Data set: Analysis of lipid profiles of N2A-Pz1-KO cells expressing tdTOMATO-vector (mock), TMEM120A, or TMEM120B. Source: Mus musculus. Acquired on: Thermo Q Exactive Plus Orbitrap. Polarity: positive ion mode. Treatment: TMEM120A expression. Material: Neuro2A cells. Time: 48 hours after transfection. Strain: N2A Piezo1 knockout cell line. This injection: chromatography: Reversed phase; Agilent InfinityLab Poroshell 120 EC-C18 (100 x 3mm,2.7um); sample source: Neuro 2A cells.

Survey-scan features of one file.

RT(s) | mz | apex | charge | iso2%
369 | 555.8889 | 2.0e5 | - | -
392 | 425.1561 | 2.9e5 | 1 | -
392 | 403.1745 | 1.5e5 | 1 | -
392 | 420.2007 | 1.7e5 | 1 | -
395 | 500.2802 | 1.5e5 | 1 | -
396 | 369.1688 | 1.2e5 | 1 | -
396 | 413.1756 | 1.0e5 | 1 | -
397 | 418.2214 | 3.4e5 | 1 | -
397 | 425.1351 | 3.2e5 | 1 | 5
397 | 445.2323 | 2.0e5 | - | -
397 | 446.2527 | 1.7e5 | 1 | -
397 | 435.1576 | 1.0e5 | 1 | -
397 | 460.2683 | 6.7e5 | 1 | -
397 | 430.2023 | 1.7e5 | - | -
397 | 385.1638 | 1.3e5 | - | -
398 | 354.9392 | 2.3e5 | 1 | -
398 | 790.3779 | 1.4e5 | - | -
398 | 378.2114 | 9.1e4 | - | -
399 | 448.2127 | 1.4e5 | 1 | -
400 | 360.9562 | 9.7e4 | - | -
401 | 302.1591 | 3.2e5 | - | -
401 | 389.2636 | 2.0e5 | - | -
401 | 324.1410 | 1.0e5 | - | -
401 | 403.2796 | 1.0e5 | - | -
401 | 319.1857 | 6.8e5 | 1 | -
402 | 332.9937 | 2.2e5 | - | -
403 | 446.2371 | 8.9e4 | 1 | -
405 | 466.1747 | 4.2e5 | 1 | -
406 | 449.1481 | 1.6e5 | 1 | -
408 | 348.9661 | 3.1e5 | - | -
408 | 370.9116 | 2.1e5 | - | -
412 | 348.3102 | 1.3e5 | - | -
412 | 498.2819 | 8.7e5 | 1 | 3
412 | 350.9664 | 9.6e4 | - | -
414 | 520.2641 | 9.7e4 | 1 | -
416 | 316.2841 | 1.2e5 | - | -
418 | 311.1848 | 2.8e5 | 1 | -
419 | 456.2349 | 1.3e5 | - | -
419 | 318.2994 | 7.7e5 | 1 | 2
421 | 370.2945 | 1.1e5 | 1 | -
421 | 317.2841 | 5.8e5 | 1 | 72
421 | 361.2908 | 1.4e5 | 1 | 36
421 | 356.2788 | 1.1e5 | 1 | -
422 | 362.2872 | 2.9e5 | 1 | -
422 | 420.2009 | 1.8e5 | - | -
430 | 414.1121 | 1.1e5 | - | -
431 | 416.1091 | 1.1e5 | - | -
439 | 403.2301 | 2.1e5 | - | -
440 | 333.1519 | 3.7e5 | 1 | -
440 | 306.2633 | 1.0e5 | - | -
440 | 594.1596 | 1.2e5 | 1 | -
441 | 332.2959 | 3.3e5 | 1 | -
442 | 402.2268 | 7.7e5 | - | -
442 | 437.1925 | 7.0e5 | 1 | 4
442 | 488.2998 | 4.3e5 | 1 | 5
442 | 354.2843 | 2.6e5 | - | -
442 | 528.3117 | 1.3e5 | 1 | -
442 | 358.2219 | 9.1e4 | - | -
443 | 446.2528 | 1.4e5 | 1 | -
443 | 334.2751 | 1.1e5 | 1 | -
443 | 458.2335 | 9.6e4 | 1 | -
446 | 324.2738 | 2.0e5 | 1 | -
448 | 307.2473 | 2.4e5 | - | -
452 | 312.2198 | 1.3e5 | 1 | -
460 | 343.2949 | 5.9e5 | 1 | 3
460 | 409.1743 | 4.6e5 | 1 | 4
460 | 474.2972 | 3.6e5 | - | -
460 | 409.2366 | 3.5e5 | - | -
460 | 404.2190 | 3.0e5 | - | -
460 | 365.2769 | 1.9e5 | - | -
460 | 431.2186 | 1.8e5 | 1 | 8
460 | 489.3162 | 1.0e5 | 1 | -
461 | 376.3050 | 9.3e4 | 1 | -
461 | 432.2498 | 2.1e5 | - | -
461 | 512.3340 | 9.6e4 | 1 | 14
462 | 488.3128 | 3.7e5 | - | -
462 | 475.3006 | 9.4e4 | - | -
464 | 484.2534 | 3.0e5 | - | -
466 | 332.2789 | 9.8e4 | - | -
466 | 382.3156 | 3.4e5 | - | -
466 | 320.2425 | 1.3e5 | - | -
466 | 410.2400 | 1.1e5 | - | -
467 | 327.2133 | 1.2e5 | - | -
467 | 440.2763 | 2.8e5 | 1 | -
468 | 302.3047 | 5.1e5 | 1 | -
468 | 305.2873 | 1.7e5 | - | -
468 | 617.1789 | 1.0e5 | - | -
469 | 322.2581 | 2.7e5 | - | -
469 | 616.1755 | 2.5e5 | - | -
469 | 469.4025 | 2.3e5 | 1 | -
469 | 305.2316 | 1.3e5 | - | -
470 | 311.1256 | 1.8e5 | - | -
471 | 441.3712 | 1.4e5 | - | -
472 | 455.3867 | 3.4e5 | - | -
472 | 310.2006 | 2.5e5 | - | -
473 | 335.2183 | 1.8e5 | 1 | -
473 | 313.2366 | 1.1e5 | - | -
474 | 330.2631 | 3.1e5 | 1 | -
475 | 459.3546 | 2.6e5 | 1 | -
476 | 349.0591 | 1.6e5 | 1 | -
476 | 429.2011 | 1.5e5 | - | -
476 | 538.4932 | 1.2e5 | 1 | -
476 | 524.4776 | 1.2e5 | 1 | -
476 | 332.1190 | 9.5e4 | - | -
477 | 437.3727 | 5.4e5 | 1 | 5
477 | 344.1038 | 1.2e5 | 1 | -
477 | 435.8847 | 1.1e5 | - | -
478 | 414.1819 | 5.7e5 | 1 | 4
478 | 414.3205 | 1.2e5 | - | -
478 | 303.1413 | 9.9e4 | - | -
478 | 307.0933 | 4.6e5 | - | -
478 | 317.3236 | 3.5e5 | - | -
478 | 468.8432 | 1.0e5 | - | -
479 | 428.1978 | 5.6e5 | - | -
480 | 302.1380 | 4.2e5 | - | -
480 | 479.9392 | 1.2e5 | - | -
480 | 330.1692 | 1.0e5 | 1 | -
481 | 477.9422 | 2.5e5 | - | -
481 | 450.9141 | 1.3e5 | - | -
481 | 436.8784 | 2.6e5 | - | -
481 | 344.3149 | 9.5e4 | - | -
482 | 374.3255 | 2.3e5 | - | -
482 | 324.2500 | 1.9e5 | - | -
482 | 458.8602 | 1.4e5 | - | -
482 | 436.2390 | 9.1e4 | - | -
482 | 542.3079 | 1.1e5 | - | -
482 | 318.2395 | 9.2e4 | - | -
484 | 456.8632 | 5.4e5 | - | -
484 | 450.8721 | 7.7e5 | - | -
484 | 451.9078 | 4.9e5 | 1 | -
484 | 331.1871 | 1.8e5 | - | -
485 | 374.1952 | 1.9e5 | 1 | -
485 | 367.1419 | 1.1e5 | - | -
485 | 441.3330 | 3.0e5 | 1 | -
485 | 448.9171 | 1.7e5 | - | -
486 | 445.9167 | 7.7e5 | - | -
486 | 416.2422 | 8.6e5 | - | -
486 | 707.2811 | 2.3e5 | - | -
486 | 466.2919 | 2.0e5 | 1 | -
486 | 473.9481 | 1.7e5 | 1 | -
487 | 475.9451 | 3.2e5 | 1 | -
487 | 338.2892 | 1.1e5 | - | -
487 | 453.9048 | 1.3e5 | - | -
487 | 360.3270 | 1.3e5 | 1 | -
489 | 417.2455 | 2.2e5 | - | -
489 | 381.1090 | 1.4e5 | - | -
489 | 708.2846 | 1.1e5 | 1 | -
489 | 500.2609 | 1.4e5 | - | -
490 | 553.2762 | 1.8e5 | - | -
490 | 330.3188 | 1.7e5 | - | -
491 | 372.3099 | 5.6e5 | 1 | -
491 | 504.3191 | 1.6e5 | 1 | -
492 | 329.3155 | 8.7e5 | - | -
492 | 345.1600 | 2.4e5 | - | -
492 | 460.2929 | 2.0e5 | 1 | -
492 | 310.2343 | 2.6e5 | 1 | -
492 | 350.1720 | 2.0e5 | - | -
493 | 380.3361 | 1.2e5 | 1 | -
493 | 304.2476 | 9.7e4 | - | -
493 | 416.2668 | 1.7e5 | - | -
494 | 501.4074 | 9.5e4 | 1 | -
494 | 330.2090 | 2.5e5 | 1 | -
495 | 440.2668 | 2.3e5 | 1 | -
495 | 357.2604 | 2.1e5 | - | -
495 | 422.3831 | 1.8e5 | 1 | -
495 | 335.1644 | 1.3e5 | 1 | -
495 | 340.2511 | 1.2e5 | - | -
495 | 436.3987 | 1.1e5 | - | -
496 | 335.2784 | 3.8e5 | - | -
496 | 357.1463 | 1.5e5 | - | -
496 | 518.2481 | 1.1e5 | - | -
497 | 317.2078 | 9.3e4 | - | -
498 | 528.4096 | 1.0e5 | - | -
498 | 336.3100 | 2.2e5 | - | -
499 | 365.2077 | 2.5e5 | - | -
499 | 483.2706 | 1.8e5 | - | -
500 | 378.3567 | 5.5e5 | 1 | -
500 | 361.2721 | 5.4e5 | - | -
500 | 364.3410 | 1.1e5 | - | -
501 | 484.3833 | 1.5e5 | - | -
501 | 313.2340 | 6.5e5 | 1 | -
501 | 301.1766 | 3.5e5 | - | -
502 | 318.2995 | 1.7e5 | - | -
502 | 400.3410 | 1.1e5 | - | -
502 | 362.2757 | 1.7e5 | - | -
502 | 303.2715 | 1.2e5 | - | -
502 | 476.3572 | 1.0e5 | - | -
503 | 392.3724 | 2.3e5 | 1 | -
503 | 726.3523 | 2.1e5 | 1 | -
503 | 341.0930 | 1.5e5 | - | -
503 | 572.2888 | 9.3e4 | - | -
503 | 664.4614 | 9.2e4 | - | -
504 | 526.2766 | 1.8e5 | - | -
504 | 502.3759 | 1.3e5 | - | -
504 | 302.2682 | 6.6e5 | - | -
504 | 368.2914 | 2.1e5 | 1 | -
504 | 480.3339 | 1.3e5 | 2 | -
504 | 673.4481 | 1.3e5 | 1 | -
504 | 740.4677 | 1.2e5 | - | -
504 | 475.1614 | 1.2e5 | - | -
